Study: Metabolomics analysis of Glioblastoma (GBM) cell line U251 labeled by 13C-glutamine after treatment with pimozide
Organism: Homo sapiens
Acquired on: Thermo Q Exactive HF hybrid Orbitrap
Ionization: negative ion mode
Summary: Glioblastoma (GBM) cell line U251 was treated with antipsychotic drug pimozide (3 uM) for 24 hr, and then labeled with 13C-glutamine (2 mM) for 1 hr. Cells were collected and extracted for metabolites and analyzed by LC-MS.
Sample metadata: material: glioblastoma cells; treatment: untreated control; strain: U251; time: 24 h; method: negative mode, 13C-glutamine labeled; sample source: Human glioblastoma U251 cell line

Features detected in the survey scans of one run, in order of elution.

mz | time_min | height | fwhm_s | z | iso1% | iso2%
169.029 | 2.29 | 2.0e5 | 8 | - | - | -
132.049 | 2.30 | 2.1e5 | 8 | - | - | -
127.001 | 2.33 | 6.0e5 | 12 | - | - | -
183.004 | 2.33 | 1.8e5 | 5 | - | - | -
148.034 | 2.35 | 2.0e5 | 27 | - | - | -
404.052 | 2.35 | 1.9e5 | 31 | 1 | 12 | -
152.047 | 2.36 | 3.9e5 | 25 | - | - | -
248.023 | 2.37 | 1.5e5 | 12 | - | - | -
231.062 | 2.38 | 2.6e5 | 19 | - | - | -
228.160 | 2.39 | 1.2e6 | 2 | 1 | 12 | -
159.103 | 2.40 | 2.2e5 | 1 | - | - | -
131.071 | 2.40 | 1.8e5 | 1 | - | - | -
225.056 | 2.40 | 1.7e5 | 1 | - | - | -
157.051 | 2.40 | 5.9e5 | 1 | - | - | -
145.087 | 2.41 | 2.6e5 | 1 | - | - | -
175.016 | 2.41 | 2.0e5 | 7 | - | - | -
250.121 | 2.41 | 2.0e5 | 1 | 1 | 9 | 31
228.993 | 2.41 | 1.5e5 | 12 | - | - | -
178.026 | 2.41 | 1.8e5 | 8 | - | - | -
133.033 | 2.42 | 2.9e5 | 8 | - | - | -
177.023 | 2.42 | 9.5e5 | 7 | - | - | -
129.019 | 2.43 | 9.7e5 | 14 | - | - | -
113.003 | 2.43 | 2.5e5 | 81 | - | - | -
176.019 | 2.43 | 1.8e5 | 7 | - | - | -
166.014 | 2.44 | 2.8e5 | 2 | 1 | 7 | -
117.056 | 2.47 | 2.5e5 | 3 | - | - | -
160.062 | 2.47 | 8.3e5 | 9 | - | - | -
308.070 | 2.51 | 1.5e6 | 26 | - | - | -
333.075 | 2.51 | 1.1e6 | 31 | 1 | 9 | -
613.161 | 2.51 | 4.0e5 | 16 | 1 | 27 | 17
396.045 | 2.51 | 3.7e5 | 34 | - | - | -
344.032 | 2.51 | 2.9e5 | 29 | 1 | 9 | -
635.142 | 2.51 | 2.6e5 | 16 | 1 | 33 | -
618.177 | 2.51 | 2.1e5 | 15 | - | - | -
312.096 | 2.52 | 6.0e5 | 30 | - | - | -
313.088 | 2.53 | 4.0e5 | 25 | - | - | -
272.088 | 2.53 | 2.2e5 | 24 | - | - | -
114.019 | 2.53 | 3.3e5 | 20 | - | - | -
309.088 | 2.53 | 4.2e5 | 26 | - | - | -
115.022 | 2.53 | 3.6e5 | 22 | - | - | -
111.009 | 2.54 | 1.1e6 | 22 | - | - | -
217.083 | 2.54 | 5.2e5 | 23 | - | - | -
310.090 | 2.54 | 3.1e5 | 26 | - | - | -
116.007 | 2.56 | 2.0e5 | 4 | - | - | -
187.004 | 2.57 | 2.0e5 | 4 | - | - | -
182.989 | 2.57 | 3.7e5 | 13 | 1 | 4 | -
118.014 | 2.57 | 3.4e5 | 4 | - | - | -
71.014 | 2.57 | 2.6e5 | 4 | - | - | -
172.962 | 2.57 | 1.8e5 | 4 | - | - | -
117.010 | 2.57 | 3.3e5 | 4 | - | - | -
225.062 | 2.59 | 1.7e5 | 54 | - | - | -
162.023 | 2.60 | 1.9e5 | 38 | - | - | -
248.976 | 2.69 | 1.7e5 | 29 | - | - | -
168.067 | 2.69 | 2.9e5 | 15 | 1 | 6 | -
217.016 | 2.70 | 1.8e5 | 19 | - | - | -
159.030 | 2.75 | 2.0e5 | 18 | - | - | -
259.005 | 2.78 | 3.3e5 | 8 | - | - | -
136.863 | 2.78 | 3.0e5 | 90 | - | - | -
158.847 | 2.84 | 6.3e5 | 33 | - | - | -
132.868 | 2.84 | 8.1e5 | 91 | - | - | -
134.865 | 2.84 | 8.2e5 | 90 | - | - | -
166.833 | 2.89 | 3.3e5 | 33 | - | - | -
289.067 | 2.92 | 2.6e5 | 25 | - | - | -
118.014 | 2.92 | 1.6e5 | 13 | - | - | -
115.004 | 2.93 | 1.5e6 | 13 | - | - | -
119.017 | 2.93 | 9.5e5 | 13 | - | - | -
275.845 | 2.98 | 3.3e5 | 17 | 1 | 10 | -
201.039 | 2.98 | 1.6e5 | 18 | - | - | -
128.035 | 2.99 | 1.4e6 | 23 | 1 | 6 | -
290.873 | 2.99 | 1.9e5 | 19 | - | - | -
130.051 | 2.99 | 1.6e5 | 7 | - | - | -
288.876 | 2.99 | 2.0e5 | 19 | - | - | -
277.841 | 3.00 | 3.0e5 | 17 | - | - | -
190.928 | 3.06 | 5.9e5 | 141 | - | - | -
160.062 | 3.06 | 3.2e5 | 19 | 1 | 10 | -
293.893 | 3.07 | 4.6e5 | 19 | - | - | -
281.855 | 3.07 | 2.2e5 | 25 | - | - | -
295.890 | 3.08 | 4.6e5 | 20 | - | - | -
69.009 | 3.16 | 2.8e5 | 109 | - | - | -
144.030 | 3.32 | 2.8e5 | 4 | - | - | -
91.004 | 3.32 | 8.9e5 | 318 | - | - | -
183.834 | 3.34 | 1.8e5 | 25 | - | - | -
177.845 | 3.35 | 1.7e5 | 25 | - | - | -
181.837 | 3.36 | 5.9e5 | 25 | - | - | -
193.815 | 3.36 | 8.2e5 | 27 | - | - | -
259.816 | 3.36 | 7.3e5 | 26 | - | - | -
209.833 | 3.36 | 7.3e5 | 19 | - | - | -
179.841 | 3.36 | 7.1e5 | 25 | - | - | -
125.873 | 3.36 | 6.3e5 | 20 | - | - | -
127.870 | 3.36 | 3.9e5 | 20 | - | - | -
196.811 | 3.37 | 3.0e5 | 27 | - | - | -
203.844 | 3.39 | 1.5e5 | 19 | - | - | -
174.840 | 3.40 | 3.1e5 | 15 | - | - | -
201.802 | 3.40 | 1.6e6 | 27 | - | - | -
198.808 | 3.40 | 3.6e5 | 26 | - | - | -
200.805 | 3.40 | 1.9e5 | 24 | - | - | -
169.834 | 3.40 | 1.6e5 | 28 | - | - | -
215.868 | 3.42 | 5.0e5 | 19 | 1 | 3 | 62
279.857 | 3.42 | 4.0e5 | 26 | - | - | -
146.939 | 3.42 | 3.0e5 | 138 | - | - | -
172.842 | 3.42 | 3.1e5 | 15 | - | - | -
277.860 | 3.42 | 4.2e5 | 11 | - | - | -
259.004 | 3.42 | 2.4e5 | 23 | - | - | -
283.871 | 3.42 | 1.8e5 | 8 | - | - | -
281.873 | 3.43 | 1.6e5 | 7 | - | - | -
178.978 | 3.44 | 4.1e5 | 93 | - | - | -
198.075 | 3.47 | 3.3e5 | 6 | - | - | -
289.067 | 3.49 | 2.1e5 | 14 | - | - | -
121.033 | 3.49 | 1.3e6 | 10 | - | - | -
243.062 | 3.53 | 4.2e5 | 13 | - | - | -
209.032 | 3.53 | 1.6e5 | 11 | - | - | -
148.007 | 3.53 | 1.6e5 | 11 | - | - | -
248.054 | 3.53 | 7.6e5 | 11 | - | - | -
340.908 | 3.54 | 1.6e5 | 14 | - | - | -
174.041 | 3.54 | 2.2e5 | 13 | 1 | 7 | -
181.070 | 3.54 | 5.6e5 | 12 | - | - | -
238.025 | 3.54 | 1.9e5 | 11 | - | - | -
173.009 | 3.56 | 2.2e5 | 16 | - | - | -
130.051 | 3.58 | 8.6e5 | 7 | 1 | 6 | -
195.033 | 3.58 | 2.9e5 | 11 | 1 | 20 | -
191.020 | 3.60 | 6.1e5 | 11 | - | - | -
342.044 | 3.60 | 1.6e6 | 11 | 1 | 12 | 3
231.931 | 3.60 | 4.2e5 | 13 | - | - | -
240.051 | 3.60 | 4.0e5 | 9 | 1 | 11 | -
137.036 | 3.60 | 1.9e5 | 17 | - | - | -
325.078 | 3.60 | 1.7e5 | 9 | - | - | -
419.987 | 3.62 | 1.8e5 | 8 | 1 | 27 | -
147.030 | 3.65 | 2.1e5 | 14 | - | - | -
175.025 | 3.69 | 1.7e5 | 25 | - | - | -
145.992 | 3.71 | 1.2e6 | 4 | 1 | 5 | -
154.062 | 3.71 | 2.6e5 | 17 | - | - | -
306.833 | 3.71 | 2.1e5 | 4 | - | - | -
308.830 | 3.71 | 2.0e5 | 4 | - | - | -
259.816 | 3.76 | 3.9e5 | 9 | - | - | -
255.822 | 3.76 | 1.1e6 | 9 | - | - | -
193.815 | 3.76 | 3.6e5 | 9 | - | - | -
174.840 | 3.76 | 1.6e5 | 7 | - | - | -
119.907 | 3.76 | 1.7e5 | 24 | - | - | -
205.839 | 3.77 | 9.0e5 | 7 | - | - | -
215.868 | 3.77 | 3.9e5 | 7 | 1 | 4 | 61
125.873 | 3.77 | 3.0e5 | 17 | - | - | -
179.841 | 3.77 | 2.8e5 | 9 | - | - | -
163.897 | 3.77 | 2.0e5 | 12 | - | - | -
172.842 | 3.77 | 1.8e5 | 8 | - | - | -
257.819 | 3.77 | 1.1e6 | 9 | - | - | -
207.836 | 3.77 | 8.1e5 | 7 | 1 | 3 | 33
127.870 | 3.77 | 2.0e5 | 17 | - | - | -
198.808 | 3.77 | 1.7e5 | 9 | - | - | -
181.838 | 3.77 | 2.2e5 | 8 | - | - | -
206.973 | 3.79 | 1.9e5 | 93 | - | - | -
204.043 | 3.80 | 2.5e5 | 13 | - | - | -
153.869 | 3.81 | 1.4e6 | 30 | - | - | -
157.863 | 3.82 | 1.7e5 | 30 | - | - | -
144.030 | 3.82 | 2.9e5 | 22 | - | - | -
150.056 | 3.82 | 1.7e5 | 11 | - | - | -
213.010 | 3.92 | 2.6e5 | 13 | - | - | -
303.083 | 3.92 | 6.3e5 | 11 | - | - | -
290.928 | 3.92 | 5.9e5 | 13 | 1 | 9 | 94
154.869 | 3.92 | 1.6e5 | 29 | - | - | -
276.017 | 3.92 | 2.1e5 | 19 | 1 | 11 | -
162.023 | 3.92 | 2.1e5 | 16 | - | - | -
294.922 | 3.93 | 1.8e5 | 14 | - | - | -
198.075 | 3.94 | 5.7e5 | 29 | - | - | -
155.866 | 3.95 | 9.2e5 | 30 | - | - | -
144.965 | 4.00 | 1.6e5 | 2 | - | - | -
225.999 | 4.01 | 1.6e5 | 2 | - | - | -
149.994 | 4.01 | 1.2e6 | 2 | 1 | 6 | -
139.002 | 4.04 | 2.5e5 | 2 | - | - | -
238.981 | 4.05 | 1.6e5 | 1 | - | - | -
253.083 | 4.06 | 4.0e5 | 3 | 1 | 11 | -
130.051 | 4.08 | 8.5e5 | 18 | - | - | -
579.026 | 4.08 | 1.8e5 | 55 | - | - | -
145.992 | 4.09 | 9.9e5 | 14 | 1 | 4 | 5
326.988 | 4.10 | 1.5e5 | 3 | - | - | -
96.960 | 4.10 | 4.4e5 | 2 | - | - | -
124.955 | 4.11 | 2.3e5 | 2 | - | - | -
186.114 | 4.11 | 2.7e5 | 6 | - | - | -
98.949 | 4.12 | 8.0e5 | 1 | - | - | -
100.946 | 4.12 | 2.4e5 | 1 | - | - | -
308.997 | 4.12 | 3.3e5 | 6 | - | - | -
244.985 | 4.13 | 4.1e5 | 3 | - | - | -
180.989 | 4.13 | 3.0e5 | 3 | - | - | -
373.011 | 4.14 | 1.8e5 | 6 | - | - | -
248.054 | 4.14 | 8.0e5 | 14 | - | - | -
98.956 | 4.14 | 2.9e5 | 1 | - | - | -
192.991 | 4.15 | 2.0e5 | 3 | - | - | -
128.997 | 4.15 | 1.7e5 | 2 | - | - | -
238.025 | 4.16 | 2.1e5 | 13 | - | - | -
383.122 | 4.16 | 1.5e5 | 10 | - | - | -
194.988 | 4.17 | 1.1e6 | 2 | 1 | 4 | -
293.179 | 4.17 | 5.7e5 | 1 | 1 | 15 | -
162.999 | 4.17 | 2.3e5 | 2 | - | - | -
168.989 | 4.17 | 5.2e5 | 2 | - | - | -
212.979 | 4.17 | 3.2e5 | 1 | - | - | -
309.173 | 4.17 | 2.7e5 | 1 | 1 | 14 | -
341.004 | 4.17 | 2.1e5 | 7 | - | - | -
353.200 | 4.17 | 1.6e5 | 2 | 1 | 18 | -
279.163 | 4.17 | 2.1e5 | 2 | 1 | 16 | -
426.967 | 4.17 | 2.0e5 | 1 | - | - | -
355.020 | 4.17 | 1.7e5 | 7 | 1 | 9 | -
276.991 | 4.18 | 3.0e5 | 5 | - | - | -
347.103 | 4.18 | 1.6e5 | 16 | - | - | -
149.987 | 4.18 | 3.0e5 | 1 | - | - | -
323.013 | 4.18 | 2.0e5 | 7 | - | - | -
291.007 | 4.19 | 3.4e5 | 7 | 1 | 8 | -
137.036 | 4.19 | 1.9e5 | 6 | - | - | -
138.020 | 4.19 | 1.7e5 | 3 | - | - | -
130.992 | 4.20 | 1.1e6 | 2 | 1 | 3 | -
118.992 | 4.20 | 1.1e6 | 2 | - | - | -
259.001 | 4.20 | 5.3e5 | 6 | 1 | 7 | -
103.040 | 4.20 | 2.5e5 | 14 | - | - | -
226.995 | 4.21 | 5.9e5 | 5 | - | - | -
181.014 | 4.21 | 1.6e5 | 2 | - | - | -
209.085 | 4.22 | 2.9e5 | 2 | - | - | -
273.016 | 4.22 | 1.9e5 | 7 | 1 | 14 | -
339.200 | 4.22 | 2.7e5 | 2 | 1 | 21 | -
241.010 | 4.24 | 3.1e5 | 5 | - | - | -
138.971 | 4.24 | 2.4e5 | 2 | - | - | -
325.184 | 4.24 | 7.1e5 | 4 | 1 | 19 | -
209.004 | 4.24 | 3.1e5 | 5 | 1 | 21 | -
165.019 | 4.24 | 2.1e5 | 11 | - | - | -
240.974 | 4.24 | 3.4e5 | 2 | - | - | -
244.137 | 4.25 | 7.2e5 | 5 | - | - | -
128.018 | 4.25 | 6.9e5 | 2 | - | - | -
311.168 | 4.25 | 4.0e5 | 3 | 1 | 19 | -
172.007 | 4.25 | 2.6e5 | 2 | 1 | 12 | -
170.987 | 4.25 | 1.9e5 | 7 | - | - | -
208.984 | 4.25 | 2.4e5 | 2 | - | - | -
272.980 | 4.25 | 1.9e5 | 2 | - | - | -
100.961 | 4.27 | 1.5e5 | 10 | - | - | -
92.996 | 4.27 | 2.2e5 | 8 | - | - | -
127.001 | 4.27 | 5.0e5 | 13 | - | - | -
176.998 | 4.27 | 5.1e5 | 3 | 1 | 5 | -
145.051 | 4.28 | 3.2e5 | 2 | - | - | -
158.082 | 4.28 | 3.3e5 | 2 | 1 | 7 | -
228.993 | 4.28 | 9.5e5 | 3 | 1 | 5 | -
174.023 | 4.28 | 4.9e5 | 3 | 1 | 10 | -
201.113 | 4.29 | 3.2e5 | 2 | 1 | 12 | -
247.001 | 4.30 | 2.3e5 | 6 | - | - | -
204.944 | 4.30 | 2.3e5 | 20 | - | - | -
137.024 | 4.34 | 5.4e5 | 5 | 1 | 7 | -
264.991 | 4.36 | 2.5e5 | 3 | - | - | -
213.880 | 4.36 | 2.0e5 | 10 | - | - | -
173.926 | 4.36 | 1.9e5 | 16 | - | - | -
612.147 | 4.38 | 1.8e5 | 26 | 1 | 57 | -
419.987 | 4.38 | 2.5e5 | 8 | - | - | -
118.924 | 4.40 | 1.1e6 | 13 | - | - | -
194.906 | 4.40 | 2.0e5 | 10 | - | - | -
136.892 | 4.40 | 1.6e6 | 12 | - | - | -
132.900 | 4.41 | 2.3e5 | 11 | - | - | -
169.863 | 4.41 | 2.0e5 | 10 | - | - | -
135.895 | 4.41 | 5.2e5 | 12 | - | - | -
187.097 | 4.42 | 8.6e5 | 2 | 1 | 10 | -
114.934 | 4.42 | 1.9e5 | 25 | - | - | -
611.145 | 4.42 | 7.0e5 | 26 | - | - | -
342.044 | 4.42 | 6.0e5 | 20 | - | - | -
616.161 | 4.42 | 3.3e5 | 27 | - | - | -
190.072 | 4.42 | 3.2e5 | 8 | - | - | -
137.892 | 4.42 | 1.7e5 | 12 | - | - | -
240.051 | 4.43 | 2.1e5 | 19 | - | - | -
154.869 | 4.47 | 1.8e5 | 9 | - | - | -
144.992 | 4.47 | 4.7e5 | 7 | - | - | -
264.991 | 4.47 | 3.7e5 | 3 | 1 | 5 | -
289.979 | 4.47 | 1.6e5 | 3 | 1 | 10 | -
142.051 | 4.48 | 1.6e5 | 26 | - | - | -
68.996 | 4.48 | 7.1e5 | 7 | - | - | -
247.001 | 4.48 | 2.0e5 | 5 | - | - | -
206.972 | 4.48 | 1.9e5 | 16 | - | - | -
296.981 | 4.48 | 1.8e5 | 4 | - | - | -
228.994 | 4.48 | 1.2e6 | 5 | 1 | 5 | -
357.055 | 4.49 | 1.6e5 | 6 | - | - | -
155.866 | 4.49 | 1.0e6 | 16 | - | - | -
103.015 | 4.49 | 2.8e5 | 160 | - | - | -
153.869 | 4.49 | 1.5e6 | 16 | - | - | -
194.103 | 4.49 | 8.9e5 | 8 | - | - | -
289.067 | 4.49 | 2.4e5 | 20 | - | - | -
157.863 | 4.49 | 1.9e5 | 16 | - | - | -
296.998 | 4.52 | 1.6e5 | 3 | - | - | -
173.082 | 4.53 | 4.5e5 | 2 | 1 | 11 | -
116.921 | 4.53 | 3.2e5 | 14 | - | - | -
98.939 | 4.53 | 3.4e5 | 13 | - | - | -
207.837 | 4.53 | 2.3e5 | 11 | - | - | -
146.922 | 4.53 | 1.6e5 | 13 | 1 | 7 | -
163.897 | 4.53 | 1.5e5 | 15 | - | - | -
189.921 | 4.54 | 2.1e5 | 12 | - | - | -
101.934 | 4.54 | 7.6e5 | 13 | - | - | -
145.924 | 4.54 | 4.6e5 | 13 | - | - | -
243.062 | 4.55 | 4.0e5 | 22 | 1 | 11 | -
205.840 | 4.55 | 2.3e5 | 13 | - | - | -
115.004 | 4.55 | 2.2e5 | 7 | - | - | -
101.941 | 4.55 | 2.3e5 | 12 | - | - | -
142.929 | 4.55 | 2.3e5 | 13 | - | - | -
102.932 | 4.55 | 1.9e5 | 13 | - | - | -
161.045 | 4.56 | 6.2e5 | 9 | - | - | -
86.008 | 4.56 | 1.5e5 | 25 | - | - | -
201.957 | 4.57 | 4.9e5 | 8 | 1 | 11 | -
830.591 | 4.57 | 1.6e5 | 4 | 1 | 53 | -
215.009 | 4.59 | 3.7e5 | 308 | - | - | -
83.025 | 4.59 | 1.5e5 | 17 | - | - | -
155.952 | 4.59 | 8.4e5 | 4 | - | - | -
804.576 | 4.60 | 3.0e5 | 4 | - | - | -
146.983 | 4.60 | 2.3e5 | 5 | - | - | -
144.960 | 4.60 | 1.7e5 | 5 | - | - | -
201.038 | 4.60 | 8.7e5 | 3 | 1 | 7 | -
187.042 | 4.60 | 6.8e5 | 3 | 1 | 8 | -
241.973 | 4.60 | 6.8e5 | 4 | 1 | 9 | -
125.873 | 4.60 | 6.1e5 | 8 | - | - | -
188.949 | 4.61 | 7.5e5 | 5 | 1 | 11 | 10
198.808 | 4.61 | 2.6e5 | 13 | - | - | -
173.963 | 4.61 | 4.0e5 | 5 | - | - | -
245.968 | 4.61 | 3.4e5 | 4 | 1 | 8 | -
221.028 | 4.61 | 2.2e5 | 5 | - | - | -
219.033 | 4.61 | 1.9e5 | 4 | - | - | -
187.097 | 4.61 | 1.8e5 | 6 | - | - | -
157.012 | 4.61 | 1.4e6 | 5 | 1 | 5 | -
186.045 | 4.61 | 1.6e5 | 3 | - | - | -
805.579 | 4.61 | 1.5e5 | 3 | - | - | -
213.889 | 4.61 | 1.0e6 | 7 | 1 | 6 | 66
193.815 | 4.61 | 6.0e5 | 13 | - | - | -
127.870 | 4.61 | 3.8e5 | 8 | - | - | -
196.811 | 4.61 | 2.4e5 | 13 | - | - | -
131.915 | 4.61 | 1.6e5 | 7 | - | - | -
201.802 | 4.62 | 1.2e6 | 14 | 1 | 2 | -
776.545 | 4.62 | 1.8e5 | 3 | 1 | 41 | -
101.924 | 4.63 | 2.2e5 | 8 | - | - | -
97.931 | 4.64 | 4.1e5 | 9 | - | - | -
100.926 | 4.64 | 9.2e5 | 9 | - | - | -
145.931 | 4.64 | 2.4e5 | 11 | - | - | -
218.067 | 4.65 | 5.2e5 | 8 | 1 | 12 | -
116.035 | 4.65 | 1.7e5 | 28 | - | - | -
172.947 | 4.65 | 1.8e5 | 9 | - | - | -
129.019 | 4.66 | 2.0e5 | 8 | - | - | -
176.039 | 4.68 | 4.2e5 | 3 | 1 | 9 | -
179.841 | 4.68 | 2.0e5 | 6 | - | - | -
258.818 | 4.68 | 1.6e5 | 8 | - | - | -
256.822 | 4.68 | 1.6e5 | 7 | - | - | -
259.815 | 4.68 | 7.5e5 | 12 | - | - | -
117.929 | 4.68 | 4.3e5 | 27 | - | - | -
116.921 | 4.68 | 2.7e5 | 5 | - | - | -
102.932 | 4.68 | 1.7e5 | 5 | - | - | -
145.924 | 4.69 | 4.0e5 | 5 | - | - | -
181.837 | 4.69 | 1.7e5 | 6 | - | - | -
207.836 | 4.69 | 2.5e5 | 4 | - | - | -
249.941 | 4.69 | 2.4e5 | 19 | - | - | -
118.924 | 4.69 | 8.6e5 | 4 | - | - | -
235.926 | 4.69 | 4.7e5 | 20 | - | - | -
205.839 | 4.69 | 2.8e5 | 4 | - | - | -
142.929 | 4.69 | 1.9e5 | 4 | - | - | -
189.921 | 4.69 | 1.8e5 | 4 | - | - | -
101.941 | 4.70 | 2.1e5 | 4 | - | - | -
241.144 | 4.71 | 2.9e5 | 2 | 1 | 15 | -
357.061 | 4.71 | 3.2e5 | 1 | 1 | 21 | -
543.265 | 4.72 | 1.7e5 | 1 | 1 | 24 | -
278.973 | 4.72 | 2.0e5 | 1 | - | - | -
318.982 | 4.72 | 1.6e5 | 2 | - | - | -
154.015 | 4.72 | 1.1e6 | 1 | 1 | 7 | -
254.049 | 4.72 | 2.9e5 | 1 | - | - | -
236.979 | 4.72 | 2.0e5 | 1 | - | - | -
234.984 | 4.72 | 1.6e5 | 2 | - | - | -
159.066 | 4.73 | 1.5e6 | 2 | 1 | 8 | -
356.999 | 4.73 | 8.2e5 | 2 | 1 | 9 | 50
173.082 | 4.73 | 5.4e5 | 2 | 1 | 10 | -
339.008 | 4.73 | 4.9e5 | 2 | - | - | -
374.988 | 4.73 | 4.7e5 | 1 | - | - | -
391.002 | 4.73 | 4.0e5 | 1 | - | - | -
373.013 | 4.73 | 3.7e5 | 1 | - | - | -
268.985 | 4.73 | 3.4e5 | 1 | - | - | -
423.009 | 4.73 | 3.0e5 | 1 | - | - | -
355.022 | 4.73 | 2.5e5 | 1 | - | - | -
300.992 | 4.73 | 2.5e5 | 2 | - | - | -
405.020 | 4.73 | 2.4e5 | 1 | - | - | -
283.001 | 4.73 | 2.3e5 | 1 | - | - | -
88.040 | 4.73 | 2.2e5 | 2 | - | - | -
440.996 | 4.73 | 2.1e5 | 1 | - | - | -
316.986 | 4.73 | 2.1e5 | 2 | - | - | -
342.982 | 4.73 | 2.0e5 | 1 | - | - | -
298.995 | 4.73 | 2.0e5 | 2 | - | - | -
354.981 | 4.73 | 2.0e5 | 1 | - | - | -
376.983 | 4.73 | 1.9e5 | 1 | - | - | -
408.989 | 4.73 | 1.8e5 | 1 | - | - | -
260.982 | 4.73 | 1.8e5 | 1 | - | - | -
332.998 | 4.73 | 1.8e5 | 2 | - | - | -
418.993 | 4.73 | 1.7e5 | 1 | - | - | -
455.015 | 4.73 | 1.7e5 | 1 | - | - | -
383.019 | 4.73 | 1.7e5 | 1 | - | - | -
288.992 | 4.73 | 1.7e5 | 2 | - | - | -
473.003 | 4.73 | 1.7e5 | 1 | - | - | -
215.092 | 4.73 | 1.6e5 | 3 | - | - | -
406.995 | 4.73 | 1.6e5 | 2 | - | - | -
320.998 | 4.73 | 1.6e5 | 1 | - | - | -
433.014 | 4.73 | 1.6e5 | 2 | - | - | -
105.960 | 4.73 | 9.3e5 | 1 | - | - | -
308.998 | 4.73 | 7.9e5 | 1 | 1 | 10 | 16
218.988 | 4.73 | 5.7e5 | 1 | - | - | -
341.005 | 4.73 | 5.4e5 | 1 | - | - | -
324.992 | 4.73 | 4.7e5 | 2 | - | - | -
326.989 | 4.73 | 4.4e5 | 1 | - | - | -
307.001 | 4.73 | 4.2e5 | 2 | - | - | -
201.077 | 4.73 | 4.0e5 | 1 | - | - | -
250.995 | 4.73 | 4.0e5 | 1 | - | - | -
